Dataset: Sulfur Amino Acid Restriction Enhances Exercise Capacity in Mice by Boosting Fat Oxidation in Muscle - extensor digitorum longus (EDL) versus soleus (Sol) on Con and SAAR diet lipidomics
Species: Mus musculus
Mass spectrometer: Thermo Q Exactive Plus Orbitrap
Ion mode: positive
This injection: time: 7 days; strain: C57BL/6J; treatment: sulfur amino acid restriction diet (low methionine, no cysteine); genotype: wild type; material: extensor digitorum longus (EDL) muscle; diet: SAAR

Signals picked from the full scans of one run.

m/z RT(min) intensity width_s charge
265.195 8.14 5.6e5 11 -
484.400 8.14 5.4e5 84 -
702.400 8.14 4.2e5 11 -
398.305 8.14 3.8e5 10 -
790.588 8.14 3.2e5 13 -
418.274 8.14 3.2e5 8 -
389.303 8.14 3.0e5 21 -
416.316 8.14 2.8e5 39 -
554.442 8.14 2.7e5 114 -
507.329 8.14 2.7e5 14 -
321.182 8.14 2.6e5 11 -
566.478 8.14 2.6e5 13 -
253.195 8.16 1.8e6 14 1
279.174 8.16 3.8e5 10 -
372.289 8.16 3.3e5 11 -
421.368 8.16 2.9e5 14 -
413.232 8.16 2.9e5 7 -
354.243 8.16 2.9e5 7 -
405.336 8.16 2.8e5 20 -
580.361 8.19 2.0e6 20 1
283.263 8.19 8.2e5 70 -
722.447 8.19 6.6e5 13 1
399.358 8.19 6.5e5 21 -
746.562 8.19 4.3e5 13 1
377.305 8.19 4.2e5 38 -
918.535 8.19 4.2e5 38 1
676.418 8.19 3.9e5 17 1
916.519 8.19 3.7e5 32 1
491.255 8.19 3.4e5 10 -
415.361 8.19 3.3e5 27 -
631.470 8.21 1.9e6 13 1
597.380 8.21 1.1e6 8 1
609.380 8.21 9.5e5 8 1
364.321 8.21 6.4e5 25 -
255.174 8.21 5.8e5 22 -
611.396 8.21 4.3e5 7 -
935.626 8.21 3.1e5 6 -
430.259 8.21 3.1e5 10 -
626.514 8.21 3.0e5 11 -
570.356 8.21 2.8e5 15 -
366.321 8.21 2.7e5 7 -
375.289 8.21 2.5e5 125 -
478.389 8.21 2.5e5 58 -
583.364 8.23 1.4e6 10 1
627.391 8.23 1.3e6 8 1
554.288 8.23 4.6e5 14 -
375.238 8.23 2.6e5 7 -
568.328 8.23 2.5e5 6 -
458.348 8.26 1.7e6 13 1
269.190 8.26 1.6e6 14 1
297.185 8.26 1.2e6 10 1
312.362 8.26 1.2e6 15 1
704.437 8.26 1.1e6 10 1
351.289 8.26 8.5e5 18 1
702.536 8.26 5.9e5 14 1
384.347 8.26 5.3e5 20 -
355.188 8.26 5.0e5 10 -
463.303 8.26 3.9e5 11 -
349.295 8.26 3.5e5 11 -
538.447 8.26 2.7e5 112 -
730.568 8.28 1.6e6 13 1
380.258 8.28 1.4e6 10 1
265.253 8.28 9.4e5 32 -
370.214 8.28 9.1e5 11 -
291.268 8.28 9.0e5 13 -
470.384 8.28 7.6e5 34 1
322.274 8.28 7.1e5 15 -
466.426 8.28 6.8e5 25 1
546.356 8.28 5.6e5 18 1
594.377 8.28 4.9e5 20 -
324.290 8.28 4.4e5 18 -
430.295 8.28 3.5e5 10 -
372.211 8.28 3.2e5 6 -
424.379 8.28 2.8e5 20 -
369.336 8.28 2.4e5 13 -
504.353 8.30 1.1e6 10 1
441.188 8.30 1.0e6 8 1
269.138 8.30 9.1e5 8 -
420.259 8.30 4.7e5 8 -
724.499 8.30 4.4e5 7 -
339.251 8.30 2.9e5 24 -
532.259 8.30 2.8e5 11 -
900.524 8.30 2.4e5 48 -
297.160 8.33 2.0e6 10 1
454.293 8.33 1.8e6 13 1
462.306 8.33 1.1e6 10 1
622.371 8.33 4.0e5 18 -
492.316 8.33 3.8e5 8 -
343.211 8.33 3.3e5 7 -
762.458 8.33 2.5e5 7 -
267.174 8.35 1.7e6 8 1
297.242 8.35 1.5e6 11 1
658.510 8.35 9.0e5 14 1
571.238 8.35 5.8e5 8 1
452.410 8.35 5.6e5 20 1
606.377 8.35 4.2e5 15 1
843.584 8.35 3.3e5 8 2
414.321 8.37 9.3e5 11 -
475.297 8.37 7.7e5 15 1
400.379 8.37 7.0e5 14 1
314.269 8.37 5.3e5 8 -
821.571 8.37 3.6e5 7 2
419.277 8.37 3.4e5 13 -
538.314 8.37 3.3e5 18 -
622.408 8.37 3.3e5 13 -
620.392 8.37 2.9e5 17 -
397.295 8.37 2.7e5 14 -
337.191 8.37 2.7e5 6 -
425.362 8.37 2.5e5 8 -
333.276 8.40 1.9e6 10 1
285.185 8.40 1.3e6 11 1
369.384 8.40 1.2e6 14 1
410.399 8.40 7.4e5 10 1
293.284 8.40 4.7e5 11 -
356.352 8.40 4.0e5 8 -
315.231 8.40 3.1e5 35 -
624.387 8.40 2.9e5 20 -
478.426 8.40 2.8e5 20 -
476.373 8.40 2.6e5 24 -
386.305 8.42 7.7e5 14 1
490.317 8.42 5.5e5 11 -
275.273 8.42 5.4e5 10 -
334.295 8.42 4.4e5 44 -
799.557 8.42 3.5e5 11 2
788.610 8.42 3.2e5 13 -
632.391 8.42 3.1e5 11 -
338.269 8.42 2.4e5 32 -
402.321 8.42 2.3e5 35 -
449.362 8.44 2.9e5 18 -
430.389 8.44 2.6e5 20 -
552.463 8.44 2.5e5 104 -
646.408 8.47 6.3e5 14 1
370.295 8.47 4.4e5 13 -
341.248 8.47 3.6e5 69 -
777.545 8.47 3.6e5 7 2
570.458 8.49 1.6e6 13 1
336.326 8.49 1.2e6 11 1
480.345 8.49 6.0e5 13 -
407.336 8.49 4.3e5 10 -
755.531 8.49 4.1e5 11 2
429.319 8.49 3.6e5 13 -
469.437 8.49 2.5e5 8 -
363.287 8.51 1.6e6 10 1
426.394 8.51 9.0e5 18 1
440.410 8.51 5.9e5 15 -
383.352 8.51 5.5e5 10 -
392.314 8.51 3.9e5 10 -
482.361 8.51 3.5e5 11 -
412.321 8.51 3.0e5 15 -
504.368 8.51 2.9e5 8 -
717.614 8.51 2.7e5 11 -
570.473 8.51 2.6e5 126 -
468.441 8.54 1.9e6 13 1
480.441 8.54 1.5e6 11 1
342.308 8.54 1.2e6 31 -
363.326 8.54 1.1e6 11 1
398.363 8.54 9.9e5 13 1
706.453 8.54 9.8e5 10 1
482.457 8.54 6.8e5 15 1
403.318 8.54 5.9e5 11 -
305.283 8.54 5.5e5 13 1
330.243 8.54 4.1e5 8 -
480.309 8.54 4.0e5 17 -
313.216 8.56 1.8e6 20 1
510.356 8.56 6.2e5 20 1
733.519 8.56 4.3e5 8 2
372.230 8.58 2.1e6 11 1
269.190 8.58 1.9e6 11 1
393.336 8.58 5.3e5 18 -
711.506 8.58 3.9e5 10 2
345.240 8.58 3.0e5 15 -
271.242 8.61 2.2e6 20 1
406.368 8.61 2.1e6 21 1
526.432 8.61 2.1e6 13 1
380.337 8.61 1.3e6 10 -
400.321 8.61 1.2e6 21 1
310.237 8.61 6.6e5 8 -
265.195 8.61 6.5e5 14 -
385.292 8.61 5.7e5 11 -
597.937 8.61 4.5e5 7 -
395.352 8.61 4.3e5 24 -
346.274 8.61 4.2e5 17 -
490.249 8.61 4.1e5 8 -
374.305 8.61 3.2e5 28 -
472.400 8.61 3.1e5 70 -
363.310 8.63 1.7e6 11 1
689.492 8.63 3.8e5 10 2
465.394 8.63 3.7e5 14 -
453.394 8.63 3.7e5 13 -
411.347 8.63 3.3e5 15 -
375.326 8.63 2.7e5 15 -
325.310 8.65 6.5e5 14 1
377.326 8.65 5.0e5 25 -
433.329 8.65 2.7e5 24 -
329.245 8.68 2.0e6 21 1
438.298 8.68 7.2e5 20 1
690.458 8.68 5.9e5 10 1
510.452 8.68 5.5e5 30 1
451.378 8.68 5.5e5 15 1
667.479 8.68 3.9e5 10 2
